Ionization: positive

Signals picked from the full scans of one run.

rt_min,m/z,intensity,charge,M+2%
18.54,149.932,4.7e1,-,-
18.54,387.837,3.2e1,-,-
18.54,461.724,2.7e1,-,-
18.54,103.963,2.7e1,-,-
18.55,337.811,3.9e1,-,-
18.55,338.813,3.3e1,-,-
18.55,131.932,3.3e1,-,-
18.55,116.957,3.3e1,-,-
18.55,188.977,3.0e1,-,-
18.55,178.989,2.9e1,-,-
18.56,258.877,8.7e1,-,-
18.56,489.737,5.5e1,-,-
18.56,488.745,5.3e1,-,-
18.56,493.743,3.7e1,-,-
18.56,144.958,2.4e1,-,-
18.57,379.838,5.8e1,-,-
18.57,489.747,5.6e1,-,-
18.57,261.851,4.3e1,-,-
18.57,405.749,4.1e1,-,-
18.57,402.753,3.3e1,-,-
18.57,223.987,2.4e1,-,-
18.58,487.735,5.9e1,-,-
18.58,450.742,2.5e1,-,-
18.59,258.871,7.7e1,-,-
18.59,281.051,3.8e1,-,-
18.59,343.894,3.1e1,-,-
18.59,301.853,2.4e1,-,-
18.60,144.992,2.5e1,-,-
18.60,149.937,5.0e1,-,-
18.60,460.729,2.5e1,-,-
18.61,384.833,8.5e1,-,-
18.61,177.055,3.1e1,-,-
18.61,446.753,2.9e1,-,-
18.62,302.857,3.8e1,-,-
18.62,400.747,2.7e1,-,-
18.62,347.904,2.6e1,-,-
18.63,404.750,3.4e1,-,-
18.64,281.046,3.4e1,-,-
18.64,374.831,2.6e1,-,-
18.64,112.955,2.5e1,-,-
18.65,147.940,7.8e1,-,-
18.65,339.816,5.3e1,-,-
18.65,486.743,4.4e1,-,-
18.65,144.961,3.2e1,-,-
18.65,223.985,2.4e1,-,-
18.65,178.992,2.3e1,-,-
18.65,149.932,4.9e1,-,-
18.65,340.818,4.3e1,-,-
18.65,297.861,3.1e1,-,-
18.65,296.865,2.3e1,-,-
18.66,385.835,7.2e1,-,-
18.66,297.077,5.4e1,-,-
18.66,493.751,3.3e1,-,-
18.66,483.738,3.0e1,-,-
18.67,161.969,4.1e1,-,-
18.68,378.834,5.7e1,-,-
18.68,377.836,5.0e1,-,-
18.68,388.842,4.0e1,-,-
18.68,131.930,3.1e1,-,-
18.68,289.884,2.9e1,-,-
18.69,246.862,5.7e1,-,-
18.69,378.839,4.3e1,-,-
18.69,360.822,2.7e1,-,-
18.69,446.730,2.6e1,-,-
18.69,359.824,2.6e1,-,-
18.69,357.829,2.6e1,-,-
18.69,255.856,2.5e1,-,-
18.70,258.875,5.6e1,-,-
18.70,377.843,4.6e1,-,-
18.70,345.809,4.5e1,-,-
18.70,149.024,3.2e1,-,-
18.70,405.747,3.2e1,-,-
18.71,287.883,5.3e1,-,-
18.71,407.755,3.7e1,-,-
18.71,257.849,3.7e1,-,-
18.71,489.745,5.8e1,-,-
18.71,487.741,5.4e1,-,-
18.71,485.734,4.6e1,-,-
18.71,302.853,3.4e1,-,-
18.71,335.817,3.2e1,-,-
18.71,336.817,2.6e1,-,-
18.72,341.812,6.2e1,-,-
18.72,342.810,5.6e1,-,-
18.72,544.665,3.2e1,-,-
18.73,188.977,2.6e1,-,-
18.75,347.815,3.3e1,-,-
18.75,338.809,2.4e1,-,-
18.76,340.809,3.7e1,-,-
18.76,363.808,2.4e1,-,-
18.76,281.048,5.3e1,-,-
18.76,401.744,3.0e1,-,-
18.76,163.969,2.5e1,-,-
18.76,484.728,2.5e1,-,-
18.76,294.866,2.4e1,-,-
18.76,135.945,2.4e1,-,-
18.77,188.972,3.1e1,-,-
18.77,447.770,2.7e1,-,-
18.77,100.960,2.4e1,-,-
18.78,149.026,2.4e1,-,-
18.79,139.963,8.3e1,-,-
18.79,343.809,4.8e1,-,-
18.79,116.952,4.4e1,-,-
18.79,161.970,3.8e1,-,-
18.79,298.083,2.7e1,-,-
18.79,495.727,2.5e1,-,-
18.80,491.742,5.5e1,-,-
18.80,402.754,3.2e1,-,-
18.80,347.897,2.5e1,-,-
18.80,253.855,2.4e1,-,-
18.81,147.932,4.8e1,-,-
18.81,344.806,4.3e1,-,-
18.81,347.810,3.4e1,-,-
18.82,483.745,2.4e1,-,-
18.82,149.936,4.5e1,-,-
18.82,337.816,3.0e1,-,-
18.82,360.815,2.7e1,-,-
18.82,401.738,2.4e1,-,-
18.83,144.964,4.2e1,-,-
18.83,185.983,2.8e1,-,-
18.83,178.990,2.5e1,-,-
18.84,339.811,5.5e1,-,-
18.84,257.855,2.9e1,-,-
18.84,117.984,2.4e1,-,-
18.84,462.724,2.4e1,-,-
18.85,388.833,4.9e1,-,-
18.85,116.950,4.7e1,-,-
18.86,341.807,6.0e1,-,-
18.86,444.730,2.8e1,-,-
18.86,459.731,2.3e1,-,-
18.87,342.811,4.8e1,-,-
18.87,381.832,4.4e1,-,-
18.88,298.860,4.4e1,-,-
18.88,337.816,3.8e1,-,-
18.88,138.971,3.3e1,-,-
18.88,402.748,3.0e1,-,-
18.88,156.968,2.9e1,-,-
18.88,117.981,2.7e1,-,-
18.88,363.822,2.6e1,-,-
18.89,377.844,4.5e1,-,-
18.89,257.850,3.0e1,-,-
18.89,403.740,2.5e1,-,-
18.91,405.751,3.0e1,-,-
18.92,341.813,5.9e1,-,-
18.92,223.062,4.3e1,-,-
18.92,253.850,2.6e1,-,-
18.92,117.960,5.0e1,-,-
18.92,338.810,2.9e1,-,-
18.93,336.811,3.0e1,-,-
18.94,386.833,6.2e1,-,-
18.94,246.859,4.1e1,-,-
18.95,159.967,5.9e1,-,-
18.95,339.806,4.9e1,-,-
18.95,300.862,3.8e1,-,-
18.95,347.816,3.4e1,-,-
18.96,344.809,3.7e1,-,-
18.96,378.835,3.6e1,-,-
18.96,149.021,2.4e1,-,-
18.97,149.936,4.9e1,-,-
18.97,340.809,3.9e1,-,-
18.97,144.961,3.8e1,-,-
18.97,156.970,3.3e1,-,-
18.97,376.828,2.3e1,-,-
18.98,142.991,7.7e1,-,-
18.98,383.838,7.0e1,-,-
18.98,140.950,3.7e1,-,-
18.98,256.861,2.9e1,-,-
18.98,135.943,2.8e1,-,-
18.98,336.821,2.6e1,-,-
18.98,486.739,2.6e1,-,-
18.98,403.745,2.5e1,-,-
18.99,487.733,3.9e1,-,-
19.00,339.815,6.0e1,-,-
19.01,381.840,4.1e1,-,-
19.01,146.955,3.4e1,-,-
19.03,345.809,5.1e1,-,-
19.03,223.063,3.9e1,-,-
19.03,388.839,3.4e1,-,-
19.04,187.975,3.2e1,-,-
19.04,357.819,2.6e1,-,-
19.04,291.882,2.5e1,-,-
19.05,147.942,7.4e1,-,-
19.05,386.834,5.6e1,-,-
19.05,343.810,5.4e1,-,-
19.05,377.836,3.8e1,-,-
19.05,259.853,3.4e1,-,-
19.05,492.740,2.5e1,-,-
19.06,103.963,3.0e1,-,-
19.07,449.724,2.4e1,-,-
19.08,195.914,2.7e1,-,-
19.09,385.833,5.5e1,-,-
19.09,347.803,3.1e1,-,-
19.09,337.812,2.7e1,-,-
19.09,298.080,2.6e1,-,-
19.10,185.986,4.4e1,-,-
19.11,117.960,3.5e1,-,-
19.11,405.741,3.0e1,-,-
19.12,343.807,5.0e1,-,-
19.12,100.962,2.4e1,-,-
19.13,343.812,5.2e1,-,-
19.13,379.839,4.1e1,-,-
